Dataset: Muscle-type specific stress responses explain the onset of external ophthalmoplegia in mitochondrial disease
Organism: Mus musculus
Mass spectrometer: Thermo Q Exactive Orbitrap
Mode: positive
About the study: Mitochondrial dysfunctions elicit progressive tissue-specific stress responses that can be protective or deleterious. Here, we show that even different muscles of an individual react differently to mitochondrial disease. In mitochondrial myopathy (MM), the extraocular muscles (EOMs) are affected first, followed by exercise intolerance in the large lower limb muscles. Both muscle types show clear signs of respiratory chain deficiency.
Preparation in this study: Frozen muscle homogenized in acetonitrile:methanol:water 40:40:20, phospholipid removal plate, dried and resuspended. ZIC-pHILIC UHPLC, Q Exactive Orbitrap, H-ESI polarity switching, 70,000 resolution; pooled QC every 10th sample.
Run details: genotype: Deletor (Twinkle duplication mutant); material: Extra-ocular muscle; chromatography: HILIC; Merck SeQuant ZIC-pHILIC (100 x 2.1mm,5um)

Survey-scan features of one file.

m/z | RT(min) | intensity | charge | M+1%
244.079 | 8.85 | 1.4e5 | - | -
358.143 | 8.85 | 1.3e5 | - | -
253.082 | 8.85 | 9.8e4 | - | -
247.129 | 8.85 | 8.8e4 | - | -
192.159 | 8.87 | 4.1e5 | - | -
367.143 | 8.87 | 2.9e5 | 1 | 34
189.087 | 8.87 | 1.9e5 | - | -
267.059 | 8.87 | 1.9e5 | - | -
104.074 | 8.87 | 1.4e5 | - | -
258.108 | 8.87 | 8.9e4 | - | -
182.081 | 8.87 | 7.8e4 | - | -
172.116 | 8.89 | 5.3e5 | - | -
204.087 | 8.89 | 4.3e5 | - | -
168.032 | 8.89 | 4.0e5 | - | -
203.139 | 8.89 | 3.6e5 | - | -
212.103 | 8.89 | 2.0e5 | - | -
134.081 | 8.89 | 2.0e5 | - | -
186.076 | 8.89 | 2.0e5 | - | -
168.069 | 8.89 | 1.7e5 | - | -
246.096 | 8.89 | 1.2e5 | - | -
476.225 | 8.89 | 1.1e5 | - | -
228.069 | 8.89 | 8.9e4 | - | -
164.074 | 8.91 | 6.4e5 | - | -
147.047 | 8.91 | 5.2e5 | - | -
203.103 | 8.91 | 4.4e5 | - | -
378.133 | 8.91 | 4.3e5 | 1 | 19
212.085 | 8.91 | 2.4e5 | - | -
314.138 | 8.91 | 1.4e5 | - | -
339.176 | 8.91 | 1.1e5 | - | -
260.053 | 8.91 | 8.7e4 | - | -
200.128 | 8.91 | 8.6e4 | - | -
204.098 | 8.91 | 7.8e4 | - | -
244.129 | 8.93 | 5.4e5 | - | -
55.055 | 8.93 | 1.6e5 | - | -
194.089 | 8.93 | 7.6e4 | - | -
159.113 | 8.95 | 3.3e5 | - | -
222.097 | 8.95 | 2.9e5 | - | -
138.066 | 8.95 | 2.7e5 | - | -
70.065 | 8.95 | 1.9e5 | - | -
150.058 | 8.95 | 1.8e5 | - | -
298.123 | 8.95 | 1.6e5 | - | -
72.083 | 8.95 | 1.4e5 | - | -
274.105 | 8.95 | 1.2e5 | - | -
374.213 | 8.95 | 1.0e5 | - | -
194.118 | 8.97 | 6.6e5 | - | -
329.174 | 8.97 | 3.9e5 | 1 | 18
119.083 | 8.97 | 3.6e5 | - | -
356.218 | 8.97 | 3.4e5 | 1 | 19
212.106 | 8.97 | 2.6e5 | - | -
147.076 | 8.97 | 2.1e5 | - | -
248.124 | 8.97 | 1.6e5 | - | -
207.097 | 8.97 | 1.3e5 | - | -
238.086 | 8.97 | 1.1e5 | - | -
212.109 | 8.97 | 8.1e4 | - | -
219.097 | 8.99 | 3.7e5 | - | -
268.104 | 8.99 | 3.1e5 | - | -
334.186 | 8.99 | 1.6e5 | - | -
96.081 | 8.99 | 1.4e5 | - | -
273.048 | 9.01 | 4.8e5 | - | -
60.058 | 9.01 | 4.7e5 | - | -
262.165 | 9.01 | 1.3e5 | - | -
306.264 | 9.01 | 8.7e4 | - | -
176.139 | 9.03 | 5.7e5 | 1 | 15
352.171 | 9.03 | 5.4e5 | 1 | 15
154.134 | 9.03 | 3.3e5 | - | -
118.120 | 9.03 | 1.8e5 | - | -
188.103 | 9.03 | 1.7e5 | - | -
235.165 | 9.03 | 1.1e5 | - | -
284.197 | 9.03 | 1.0e5 | - | -
82.053 | 9.05 | 1.1e6 | - | -
118.083 | 9.05 | 8.3e5 | - | -
152.057 | 9.05 | 5.3e5 | - | -
257.074 | 9.05 | 3.4e5 | - | -
341.174 | 9.05 | 2.1e5 | - | -
256.176 | 9.05 | 1.3e5 | - | -
280.150 | 9.05 | 1.1e5 | - | -
115.974 | 9.05 | 1.1e5 | - | -
248.059 | 9.05 | 9.9e4 | - | -
243.109 | 9.07 | 8.2e5 | 1 | 12
162.076 | 9.07 | 4.9e5 | - | -
84.081 | 9.07 | 4.8e5 | - | -
235.092 | 9.07 | 3.3e5 | - | -
103.050 | 9.07 | 2.3e5 | - | -
60.045 | 9.07 | 1.8e5 | - | -
338.155 | 9.07 | 1.6e5 | - | -
80.049 | 9.07 | 1.5e5 | - | -
343.162 | 9.07 | 1.2e5 | - | -
153.091 | 9.07 | 1.0e5 | - | -
56.062 | 9.07 | 8.0e4 | - | -
140.143 | 9.09 | 2.0e6 | - | -
786.164 | 9.09 | 4.6e5 | 1 | 39
144.102 | 9.09 | 1.8e5 | - | -
187.108 | 9.09 | 1.8e5 | - | -
276.144 | 9.09 | 1.7e5 | - | -
254.138 | 9.09 | 1.2e5 | - | -
118.095 | 9.09 | 1.0e5 | - | -
354.078 | 9.10 | 4.7e5 | - | -
149.117 | 9.10 | 2.6e5 | - | -
344.127 | 9.10 | 2.4e5 | - | -
483.102 | 9.10 | 1.6e5 | - | -
284.135 | 9.10 | 1.2e5 | - | -
146.117 | 9.10 | 8.3e4 | - | -
60.058 | 9.12 | 5.9e5 | - | -
218.102 | 9.12 | 3.3e5 | - | -
282.146 | 9.12 | 1.9e5 | - | -
335.110 | 9.12 | 1.6e5 | - | -
288.203 | 9.12 | 1.2e5 | - | -
56.062 | 9.12 | 1.1e5 | - | -
186.043 | 9.12 | 1.1e5 | - | -
143.082 | 9.12 | 1.0e5 | - | -
423.182 | 9.12 | 8.8e4 | - | -
234.108 | 9.12 | 8.0e4 | - | -
116.100 | 9.14 | 2.2e5 | - | -
116.118 | 9.14 | 2.2e5 | - | -
116.115 | 9.14 | 2.0e5 | - | -
226.107 | 9.14 | 8.7e4 | - | -
302.207 | 9.14 | 7.9e4 | - | -
100.084 | 9.16 | 2.5e5 | - | -
97.991 | 9.16 | 2.2e5 | - | -
117.113 | 9.16 | 2.1e5 | - | -
141.147 | 9.16 | 2.0e5 | - | -
430.156 | 9.16 | 1.6e5 | - | -
119.093 | 9.16 | 8.0e4 | - | -
133.061 | 9.18 | 1.7e6 | 1 | 6
70.065 | 9.18 | 9.6e5 | - | -
268.104 | 9.18 | 8.3e5 | - | -
115.050 | 9.18 | 8.1e5 | - | -
269.088 | 9.18 | 6.2e5 | - | -
192.159 | 9.18 | 6.0e5 | - | -
136.062 | 9.18 | 2.9e5 | - | -
150.058 | 9.18 | 2.4e5 | - | -
64.016 | 9.18 | 1.3e5 | - | -
257.153 | 9.18 | 1.2e5 | - | -
354.238 | 9.18 | 1.2e5 | - | -
327.194 | 9.18 | 1.1e5 | - | -
293.063 | 9.18 | 1.0e5 | - | -
81.070 | 9.18 | 9.3e4 | - | -
82.053 | 9.20 | 1.3e6 | - | -
117.104 | 9.20 | 6.5e5 | - | -
176.128 | 9.20 | 3.4e5 | - | -
132.077 | 9.20 | 2.6e5 | - | -
164.067 | 9.20 | 2.5e5 | - | -
171.090 | 9.20 | 1.8e5 | - | -
214.082 | 9.20 | 1.5e5 | - | -
126.103 | 9.20 | 1.5e5 | - | -
206.154 | 9.20 | 1.2e5 | - | -
330.202 | 9.20 | 1.0e5 | - | -
95.024 | 9.20 | 8.1e4 | - | -
166.072 | 9.22 | 5.1e5 | - | -
290.160 | 9.22 | 2.3e5 | - | -
237.054 | 9.22 | 1.3e5 | - | -
133.105 | 9.22 | 1.0e5 | - | -
272.134 | 9.22 | 9.4e4 | - | -
308.091 | 9.22 | 8.0e4 | - | -
588.110 | 9.24 | 7.3e5 | 1 | 18
254.080 | 9.24 | 3.5e5 | - | -
215.139 | 9.24 | 3.2e5 | - | -
203.139 | 9.24 | 2.7e5 | - | -
73.065 | 9.24 | 1.4e5 | - | -
277.089 | 9.24 | 1.0e5 | - | -
381.180 | 9.26 | 1.2e5 | - | -
174.160 | 9.26 | 1.2e5 | - | -
60.058 | 9.28 | 5.9e5 | - | -
152.071 | 9.28 | 2.0e5 | - | -
104.107 | 9.28 | 1.3e5 | - | -
140.038 | 9.28 | 8.3e4 | - | -
131.082 | 9.30 | 7.1e5 | - | -
192.159 | 9.30 | 3.7e5 | - | -
118.082 | 9.30 | 3.1e5 | - | -
118.092 | 9.30 | 1.0e5 | - | -
180.044 | 9.30 | 9.5e4 | - | -
285.083 | 9.32 | 1.6e5 | - | -
236.070 | 9.32 | 1.3e5 | - | -
82.065 | 9.32 | 9.1e4 | - | -
220.093 | 9.32 | 7.7e4 | - | -
102.091 | 9.34 | 6.7e5 | - | -
126.022 | 9.34 | 8.8e4 | - | -
227.033 | 9.34 | 8.7e4 | - | -
116.067 | 9.36 | 1.7e6 | - | -
198.089 | 9.36 | 1.5e6 | 1 | 6
116.064 | 9.36 | 4.9e5 | - | -
400.146 | 9.36 | 2.3e5 | - | -
156.102 | 9.36 | 1.5e5 | - | -
99.055 | 9.36 | 8.8e4 | - | -
231.134 | 9.38 | 1.9e6 | 1 | 14
157.097 | 9.38 | 6.9e5 | - | -
153.041 | 9.38 | 2.0e5 | - | -
174.124 | 9.38 | 1.3e5 | - | -
323.038 | 9.38 | 9.5e4 | - | -
231.170 | 9.40 | 8.0e5 | 1 | 14
328.162 | 9.40 | 3.0e5 | - | -
309.148 | 9.40 | 2.6e5 | - | -
177.098 | 9.40 | 2.2e5 | - | -
298.106 | 9.40 | 1.7e5 | - | -
329.154 | 9.40 | 1.3e5 | - | -
413.169 | 9.40 | 1.1e5 | - | -
309.227 | 9.40 | 8.5e4 | - | -
308.091 | 9.40 | 8.5e4 | - | -
227.079 | 9.40 | 7.7e4 | - | -
189.123 | 9.42 | 1.9e6 | 1 | 9
267.137 | 9.42 | 1.1e6 | 1 | 17
183.043 | 9.42 | 6.1e5 | - | -
202.082 | 9.42 | 2.0e5 | - | -
354.202 | 9.42 | 1.8e5 | - | -
180.159 | 9.42 | 1.4e5 | - | -
89.060 | 9.42 | 7.8e4 | - | -
279.159 | 9.42 | 7.8e4 | - | -
60.058 | 9.44 | 5.4e5 | - | -
247.165 | 9.44 | 1.7e5 | - | -
115.123 | 9.44 | 1.2e5 | - | -
212.149 | 9.44 | 9.4e4 | - | -
256.175 | 9.44 | 8.7e4 | - | -
322.055 | 9.45 | 5.4e5 | - | -
118.082 | 9.45 | 2.5e5 | - | -
399.162 | 9.45 | 2.2e5 | - | -
274.201 | 9.45 | 1.7e5 | - | -
76.039 | 9.45 | 9.6e4 | - | -
306.081 | 9.47 | 2.6e5 | - | -
247.129 | 9.47 | 2.1e5 | - | -
229.166 | 9.47 | 1.9e5 | - | -
59.049 | 9.47 | 1.5e5 | - | -
132.066 | 9.47 | 1.1e5 | - | -
269.088 | 9.47 | 1.1e5 | - | -
264.124 | 9.47 | 9.7e4 | - | -
212.084 | 9.49 | 2.2e5 | - | -
270.119 | 9.49 | 2.0e5 | - | -
215.094 | 9.49 | 1.4e5 | - | -
297.144 | 9.49 | 1.4e5 | - | -
204.098 | 9.49 | 1.1e5 | - | -
256.165 | 9.49 | 1.1e5 | - | -
202.107 | 9.49 | 9.8e4 | - | -
228.054 | 9.49 | 9.2e4 | - | -
190.144 | 9.51 | 8.6e5 | - | -
59.062 | 9.51 | 6.8e5 | - | -
219.134 | 9.51 | 2.4e5 | - | -
135.030 | 9.51 | 2.2e5 | - | -
59.063 | 9.51 | 1.8e5 | - | -
130.050 | 9.51 | 1.5e5 | - | -
163.071 | 9.51 | 1.0e5 | - | -
102.091 | 9.53 | 1.6e6 | 1 | 9
282.120 | 9.53 | 1.4e6 | - | -
147.044 | 9.53 | 7.3e5 | - | -
270.148 | 9.53 | 2.7e5 | - | -
222.149 | 9.53 | 1.8e5 | - | -
188.035 | 9.53 | 1.6e5 | - | -
204.087 | 9.53 | 1.1e5 | - | -
180.069 | 9.53 | 9.7e4 | - | -
123.044 | 9.55 | 6.7e5 | - | -
186.185 | 9.55 | 5.5e5 | - | -
240.108 | 9.55 | 5.4e5 | - | -
230.152 | 9.55 | 2.9e5 | - | -
158.092 | 9.55 | 2.7e5 | - | -
393.168 | 9.55 | 2.6e5 | - | -
371.113 | 9.55 | 1.6e5 | - | -
145.097 | 9.55 | 1.5e5 | - | -
118.065 | 9.55 | 1.1e5 | - | -
161.092 | 9.57 | 1.8e6 | - | -
119.090 | 9.57 | 1.7e6 | - | -
362.120 | 9.57 | 1.8e5 | - | -
150.078 | 9.57 | 1.6e5 | - | -
666.130 | 9.57 | 1.4e5 | - | -
149.027 | 9.59 | 5.9e5 | - | -
275.135 | 9.59 | 3.3e5 | - | -
139.123 | 9.59 | 2.0e5 | - | -
186.062 | 9.59 | 1.5e5 | - | -
199.037 | 9.61 | 9.9e5 | - | -
144.066 | 9.61 | 4.1e5 | - | -
56.050 | 9.61 | 3.7e5 | - | -
106.086 | 9.61 | 3.2e5 | - | -
85.028 | 9.61 | 2.7e5 | - | -
90.091 | 9.61 | 2.6e5 | - | -
234.108 | 9.61 | 2.3e5 | - | -
59.073 | 9.63 | 1.6e6 | - | -
119.049 | 9.63 | 3.5e5 | - | -
161.892 | 9.65 | 7.1e5 | - | -
59.069 | 9.65 | 3.4e5 | - | -
713.065 | 9.67 | 4.8e5 | - | -
177.043 | 9.69 | 8.5e5 | - | -
85.028 | 9.69 | 8.2e5 | - | -
60.081 | 9.71 | 2.0e6 | - | -
161.130 | 9.71 | 5.9e5 | - | -
75.100 | 9.73 | 4.0e5 | - | -
100.112 | 9.73 | 3.9e5 | - | -
73.088 | 9.73 | 3.4e5 | - | -
161.893 | 9.75 | 1.3e6 | - | -
165.120 | 9.75 | 1.2e6 | - | -
103.039 | 9.75 | 6.4e5 | - | -
162.332 | 9.76 | 1.2e6 | - | -
176.139 | 9.76 | 7.5e5 | - | -
161.140 | 9.76 | 5.4e5 | - | -
203.183 | 9.76 | 4.4e5 | - | -
134.081 | 9.78 | 6.9e5 | - | -
150.113 | 9.80 | 5.9e5 | - | -
186.185 | 9.80 | 5.2e5 | - | -
158.154 | 9.80 | 4.3e5 | - | -
238.092 | 9.80 | 3.8e5 | - | -
666.131 | 9.82 | 7.6e5 | - | -
136.022 | 9.82 | 5.7e5 | - | -
133.061 | 9.84 | 4.4e5 | - | -
201.016 | 9.86 | 1.5e6 | - | -
144.102 | 9.86 | 7.7e5 | - | -
291.191 | 9.86 | 7.0e5 | - | -
225.131 | 9.86 | 6.6e5 | - | -
136.062 | 9.86 | 5.0e5 | - | -
596.216 | 9.86 | 4.0e5 | - | -
183.084 | 9.86 | 3.5e5 | - | -
130.086 | 9.86 | 3.4e5 | - | -
332.075 | 9.86 | 2.7e5 | - | -
63.786 | 9.86 | 1.3e5 | - | -
106.086 | 9.88 | 4.0e5 | - | -
667.133 | 9.88 | 2.3e5 | - | -
272.134 | 9.88 | 1.5e5 | - | -
119.081 | 9.88 | 1.5e5 | - | -
239.139 | 9.90 | 1.4e6 | 1 | 18
172.116 | 9.90 | 3.0e5 | - | -
284.197 | 9.90 | 1.8e5 | - | -
76.039 | 9.90 | 1.4e5 | - | -
137.046 | 9.92 | 5.5e5 | - | -
257.153 | 9.92 | 3.0e5 | - | -
256.202 | 9.92 | 2.5e5 | - | -
139.123 | 9.92 | 2.4e5 | - | -
395.166 | 9.94 | 2.0e5 | - | -
314.084 | 9.94 | 1.2e5 | - | -
73.016 | 9.94 | 1.1e5 | - | -
156.138 | 9.94 | 1.1e5 | - | -
276.156 | 9.94 | 9.5e4 | - | -
90.091 | 9.96 | 1.9e6 | - | -
349.117 | 9.96 | 1.6e6 | - | -
544.084 | 9.96 | 6.4e5 | 1 | 20
315.158 | 9.96 | 5.4e5 | - | -
97.991 | 9.96 | 4.2e5 | - | -
382.106 | 9.96 | 3.9e5 | - | -
222.112 | 9.96 | 3.4e5 | - | -
359.088 | 9.96 | 2.1e5 | - | -
118.082 | 9.96 | 2.0e5 | - | -
413.176 | 9.96 | 1.8e5 | - | -
168.123 | 9.96 | 1.8e5 | - | -
330.058 | 9.96 | 1.8e5 | - | -
192.050 | 9.96 | 1.2e5 | - | -
149.100 | 9.96 | 8.5e4 | - | -
123.040 | 9.98 | 6.0e5 | - | -
431.140 | 9.98 | 5.9e5 | 1 | 18
192.123 | 9.98 | 1.1e5 | - | -
184.181 | 9.98 | 7.7e4 | - | -
194.118 | 10.00 | 6.6e5 | - | -
86.060 | 10.00 | 6.5e5 | - | -
229.118 | 10.00 | 4.7e5 | - | -
348.070 | 10.00 | 4.2e5 | - | -
113.107 | 10.00 | 3.6e5 | - | -
164.067 | 10.00 | 3.2e5 | - | -
156.102 | 10.00 | 2.5e5 | - | -
95.060 | 10.00 | 1.3e5 | - | -
261.119 | 10.00 | 1.3e5 | - | -
100.112 | 10.00 | 1.3e5 | - | -
119.083 | 10.00 | 1.2e5 | - | -
200.165 | 10.00 | 1.1e5 | - | -
133.105 | 10.00 | 9.6e4 | - | -
103.087 | 10.00 | 9.2e4 | - | -
167.048 | 10.02 | 1.7e6 | 1 | 5
310.113 | 10.02 | 1.6e6 | 1 | 11
274.092 | 10.02 | 1.1e6 | 1 | 17
292.103 | 10.02 | 6.2e5 | - | -
250.051 | 10.02 | 4.6e5 | - | -
407.206 | 10.02 | 3.6e5 | - | -
332.095 | 10.02 | 2.3e5 | - | -
87.044 | 10.02 | 2.1e5 | - | -
231.097 | 10.02 | 1.7e5 | - | -
190.119 | 10.02 | 1.4e5 | - | -
107.070 | 10.02 | 1.1e5 | - | -
82.014 | 10.02 | 7.8e4 | - | -
391.284 | 10.02 | 7.8e4 | - | -
351.158 | 10.04 | 7.6e5 | 1 | 18
139.018 | 10.04 | 6.8e5 | - | -
290.135 | 10.04 | 5.0e5 | - | -
203.139 | 10.04 | 4.9e5 | - | -
320.091 | 10.04 | 3.1e5 | - | -
234.077 | 10.04 | 2.4e5 | - | -
118.090 | 10.04 | 2.3e5 | - | -
133.032 | 10.04 | 1.4e5 | - | -
255.107 | 10.04 | 1.4e5 | - | -
371.315 | 10.04 | 1.3e5 | - | -
141.113 | 10.04 | 1.1e5 | - | -
131.082 | 10.04 | 1.0e5 | - | -
176.092 | 10.06 | 3.9e5 | - | -
407.170 | 10.06 | 1.8e5 | - | -
293.063 | 10.06 | 1.7e5 | - | -
60.081 | 10.06 | 1.5e5 | - | -
279.159 | 10.06 | 1.2e5 | - | -
150.058 | 10.06 | 1.2e5 | - | -
327.008 | 10.07 | 4.5e5 | - | -
550.235 | 10.07 | 2.8e5 | 1 | 39
241.154 | 10.07 | 2.5e5 | - | -
148.060 | 10.07 | 1.3e5 | - | -
283.058 | 10.07 | 1.2e5 | - | -
453.137 | 10.07 | 1.1e5 | - | -
163.083 | 10.07 | 1.1e5 | - | -
228.232 | 10.07 | 9.7e4 | - | -
72.044 | 10.07 | 9.1e4 | - | -
513.127 | 10.07 | 8.8e4 | - | -
300.165 | 10.07 | 8.4e4 | - | -
